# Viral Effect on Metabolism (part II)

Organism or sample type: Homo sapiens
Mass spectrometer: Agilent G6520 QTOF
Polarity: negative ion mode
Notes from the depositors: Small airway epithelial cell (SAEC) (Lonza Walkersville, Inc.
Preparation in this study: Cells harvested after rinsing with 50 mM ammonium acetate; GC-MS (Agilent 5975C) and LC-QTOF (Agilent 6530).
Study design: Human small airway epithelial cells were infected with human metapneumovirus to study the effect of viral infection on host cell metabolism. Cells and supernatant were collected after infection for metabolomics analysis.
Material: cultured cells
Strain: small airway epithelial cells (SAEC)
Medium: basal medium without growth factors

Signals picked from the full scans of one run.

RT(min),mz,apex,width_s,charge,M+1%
9.76,194.056,9.8e2,9,-,-
9.76,307.012,9.0e2,5,-,-
9.76,271.014,8.9e2,9,-,-
9.76,257.240,7.5e2,38,-,-
9.78,340.108,7.6e2,14,-,-
9.80,263.043,1.2e3,40,-,-
9.81,318.147,8.3e2,8,-,-
9.83,344.980,1.2e3,14,-,-
9.83,211.068,1.2e3,7,-,-
9.83,448.268,1.1e3,13,-,-
9.83,473.286,1.0e3,20,-,-
9.85,327.019,1.1e3,8,-,-
9.85,388.814,9.6e2,50,-,-
9.85,263.099,8.3e2,14,-,-
9.86,165.023,1.2e3,15,-,-
9.86,234.046,1.1e3,9,-,-
9.86,276.048,1.0e3,8,-,-
9.86,372.113,8.2e2,28,-,-
9.86,316.063,7.9e2,26,-,-
9.86,475.295,7.4e2,14,-,-
9.88,968.999,1.5e3,5,-,-
9.88,183.006,1.5e3,13,-,-
9.88,311.167,1.5e3,43,-,-
9.88,691.977,1.4e3,9,-,-
9.88,432.263,1.3e3,83,-,-
9.88,882.998,1.2e3,9,-,-
9.88,867.006,1.2e3,8,-,-
9.88,347.010,1.2e3,8,-,-
9.88,127.001,9.5e2,19,-,-
9.88,156.950,9.2e2,18,-,-
9.88,807.990,8.9e2,41,-,-
9.88,242.216,8.6e2,5,-,-
9.88,279.234,8.5e2,5,-,-
9.88,866.005,8.4e2,12,-,-
9.88,1062.011,8.2e2,9,-,-
9.88,305.024,8.1e2,7,-,-
9.88,250.037,8.0e2,12,-,-
9.88,307.014,8.0e2,13,-,-
9.88,254.219,7.7e2,17,-,-
9.90,341.029,9.8e2,41,-,-
